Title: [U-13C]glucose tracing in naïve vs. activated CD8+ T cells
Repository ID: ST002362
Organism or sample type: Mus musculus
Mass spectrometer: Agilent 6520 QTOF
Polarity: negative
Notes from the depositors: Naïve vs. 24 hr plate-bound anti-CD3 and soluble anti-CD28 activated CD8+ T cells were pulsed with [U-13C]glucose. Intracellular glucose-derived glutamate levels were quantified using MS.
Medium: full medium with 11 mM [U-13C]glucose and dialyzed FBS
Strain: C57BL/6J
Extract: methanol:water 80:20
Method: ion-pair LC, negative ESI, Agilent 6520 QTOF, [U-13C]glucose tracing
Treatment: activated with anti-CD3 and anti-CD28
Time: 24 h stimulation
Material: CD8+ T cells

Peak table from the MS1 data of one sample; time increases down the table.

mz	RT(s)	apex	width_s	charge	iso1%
274.018	106	1.4e3	4	-	-
537.023	106	1.4e3	3	-	-
221.005	106	1.3e3	3	-	-
744.974	106	1.2e3	3	-	-
323.013	106	4.2e3	8	1	14
157.050	106	3.9e3	3	-	-
405.019	106	2.8e3	8	-	-
335.009	106	2.3e3	3	-	-
191.012	106	2.3e3	5	-	-
353.011	106	2.2e3	14	-	-
630.980	106	2.1e3	1	-	-
253.007	106	1.8e3	2	-	-
365.020	106	1.7e3	1	-	-
219.001	106	1.7e3	5	-	-
389.013	106	1.7e3	2	-	-
694.974	106	1.6e3	2	-	-
467.020	106	1.6e3	6	-	-
347.017	106	1.2e3	1	-	-
199.003	106	1.2e3	2	-	-
159.025	106	4.0e3	1	-	-
373.014	106	3.4e3	4	1	18
269.003	106	2.8e3	3	-	-
387.020	106	2.4e3	5	-	-
265.000	106	2.0e3	1	-	-
251.008	106	1.8e3	2	-	-
367.013	106	1.6e3	2	-	-
395.008	106	1.6e3	3	-	-
229.002	106	1.2e3	5	-	-
353.016	106	2.5e3	4	1	20
211.055	106	2.0e3	3	-	-
463.016	106	1.3e3	2	-	-
644.990	106	1.3e3	2	-	-
580.989	107	2.5e3	2	-	-
361.010	107	2.1e3	4	-	-
194.996	107	2.0e3	4	-	-
531.002	107	1.8e3	4	-	-
363.017	107	1.7e3	4	-	-
413.020	107	1.5e3	4	-	-
465.021	107	1.5e3	3	-	-
369.012	107	1.8e3	4	-	-
381.011	107	1.8e3	4	-	-
427.014	107	1.5e3	2	-	-
161.038	107	1.4e3	3	-	-
445.015	107	1.4e3	4	-	-
243.000	107	1.4e3	7	-	-
315.012	107	1.3e3	2	-	-
301.008	107	2.4e3	3	-	-
295.000	107	2.2e3	1	-	-
253.002	107	1.7e3	1	-	-
199.806	107	2.1e3	5	-	-
281.001	107	2.1e3	3	-	-
337.011	107	2.0e3	3	-	-
214.995	107	1.7e3	3	-	-
333.010	108	2.0e3	3	-	-
365.015	108	1.4e3	3	-	-
209.044	108	4.6e3	2	-	-
197.809	108	4.0e3	5	-	-
133.006	108	1.6e3	6	-	-
315.008	108	1.5e3	2	-	-
255.013	108	1.4e3	2	-	-
503.018	108	1.3e3	9	-	-
92.995	108	3.1e3	4	-	-
419.018	108	1.8e3	2	-	-
381.004	108	1.5e3	2	-	-
195.812	108	3.9e3	5	-	-
218.997	109	2.4e3	3	-	-
134.894	109	2.0e3	3	-	-
251.004	109	1.7e3	2	-	-
363.009	109	1.6e3	2	-	-
296.991	109	4.8e3	6	-	-
268.997	109	2.7e3	1	-	-
153.066	109	2.5e3	1	-	-
179.035	109	2.2e3	2	-	-
305.013	109	1.7e3	1	-	-
230.996	109	1.5e3	1	-	-
242.995	109	1.5e3	1	-	-
744.975	109	1.3e3	1	-	-
130.992	109	1.2e3	3	-	-
269.143	109	3.2e3	2	1	21
191.009	109	1.2e3	1	-	-
131.070	110	3.2e3	2	-	-
69.998	110	1.4e3	5	-	-
523.014	110	1.3e3	1	-	-
630.981	110	3.3e3	1	-	-
186.003	110	1.2e3	1	-	-
166.023	110	1.5e3	2	-	-
103.039	111	4.2e3	1	-	-
194.048	111	3.8e3	1	-	-
445.019	111	5.0e3	2	-	-
439.014	111	5.0e3	2	-	-
411.014	111	4.9e3	1	-	-
469.015	111	4.9e3	1	-	-
483.016	111	4.9e3	2	-	-
447.017	111	4.7e3	2	-	-
455.015	111	4.7e3	1	-	-
421.016	111	4.6e3	2	-	-
453.016	111	4.5e3	2	-	-
425.010	111	4.4e3	2	-	-
489.019	111	4.3e3	2	-	-
159.065	111	3.9e3	2	-	-
563.022	111	3.9e3	2	-	-
529.021	111	3.7e3	2	-	-
144.924	111	3.5e3	7	-	-
619.034	111	2.7e3	2	-	-
649.028	111	2.4e3	2	-	-
201.078	111	2.3e3	2	-	-
437.014	111	4.9e3	2	-	-
415.019	111	4.9e3	1	-	-
303.004	111	4.9e3	3	-	-
435.011	111	4.8e3	2	-	-
297.005	111	4.8e3	1	-	-
321.009	111	4.8e3	2	-	-
365.011	111	4.8e3	2	-	-
397.012	111	4.8e3	2	-	-
395.011	111	4.7e3	2	-	-
499.018	111	4.6e3	2	-	-
493.020	111	4.6e3	2	-	-
527.030	111	4.5e3	2	-	-
477.025	111	4.5e3	1	-	-
479.019	111	4.5e3	2	-	-
443.015	111	4.5e3	2	-	-
505.021	111	4.4e3	2	-	-
289.010	111	4.4e3	1	-	-
393.014	111	4.4e3	1	-	-
475.019	111	4.4e3	2	-	-
559.032	111	4.3e3	3	-	-
533.021	111	4.3e3	2	-	-
507.027	111	4.3e3	2	-	-
487.019	111	4.3e3	2	-	-
467.012	111	4.3e3	2	-	-
577.033	111	4.1e3	2	-	-
511.023	111	4.1e3	2	-	-
471.020	111	4.0e3	2	-	-
519.020	111	3.9e3	2	-	-
232.999	111	3.9e3	2	-	-
509.027	111	3.9e3	2	-	-
485.016	111	3.9e3	2	-	-
525.024	111	3.9e3	2	-	-
517.019	111	3.9e3	2	-	-
557.025	111	3.8e3	2	-	-
565.026	111	3.8e3	2	-	-
539.026	111	3.7e3	2	-	-
503.018	111	3.7e3	2	-	-
561.027	111	3.7e3	1	-	-
523.023	111	3.7e3	2	-	-
547.024	111	3.5e3	2	-	-
593.026	111	3.5e3	2	-	-
553.025	111	3.5e3	2	-	-
176.040	111	3.5e3	1	-	-
549.023	111	3.5e3	2	-	-
567.024	111	3.4e3	2	-	-
583.025	111	3.3e3	2	-	-
579.027	111	3.3e3	2	-	-
585.029	111	3.3e3	2	-	-
129.053	111	3.3e3	1	-	-
575.028	111	3.2e3	2	-	-
587.032	111	3.2e3	1	-	-
589.030	111	3.1e3	2	-	-
571.033	111	3.1e3	2	-	-
681.012	111	3.0e3	2	-	-
611.029	111	3.0e3	2	-	-
633.034	111	3.0e3	2	-	-
603.031	111	2.9e3	2	-	-
599.026	111	2.9e3	2	-	-
615.031	111	2.8e3	2	-	-
629.032	111	2.6e3	2	-	-
643.032	111	2.5e3	2	-	-
673.039	111	2.4e3	2	-	-
661.036	111	2.2e3	2	-	-
683.035	111	2.2e3	2	-	-
701.033	111	1.9e3	2	-	-
735.046	111	1.4e3	1	-	-
771.036	111	1.2e3	1	-	-
257.004	111	4.9e3	2	-	-
385.006	111	4.8e3	2	-	-
595.026	111	4.7e3	2	1	19
427.017	111	4.5e3	2	-	-
252.999	111	3.9e3	1	-	-
208.047	111	3.8e3	1	-	-
627.036	111	3.7e3	1	-	-
537.025	111	3.6e3	2	-	-
573.031	111	3.6e3	2	-	-
609.036	111	3.5e3	2	-	-
591.035	111	3.5e3	2	-	-
613.027	111	3.4e3	2	-	-
607.033	111	3.4e3	1	-	-
139.003	111	3.4e3	1	-	-
171.066	111	3.4e3	1	-	-
623.034	111	3.4e3	2	-	-
157.050	111	3.3e3	1	-	-
605.036	111	3.3e3	1	-	-
601.028	111	3.3e3	2	-	-
551.023	111	3.2e3	2	-	-
625.031	111	3.1e3	2	-	-
641.034	111	3.1e3	2	-	-
659.037	111	3.1e3	2	-	-
687.038	111	2.9e3	2	-	-
179.035	111	2.9e3	1	-	-
185.010	111	2.9e3	2	-	-
657.031	111	2.8e3	2	-	-
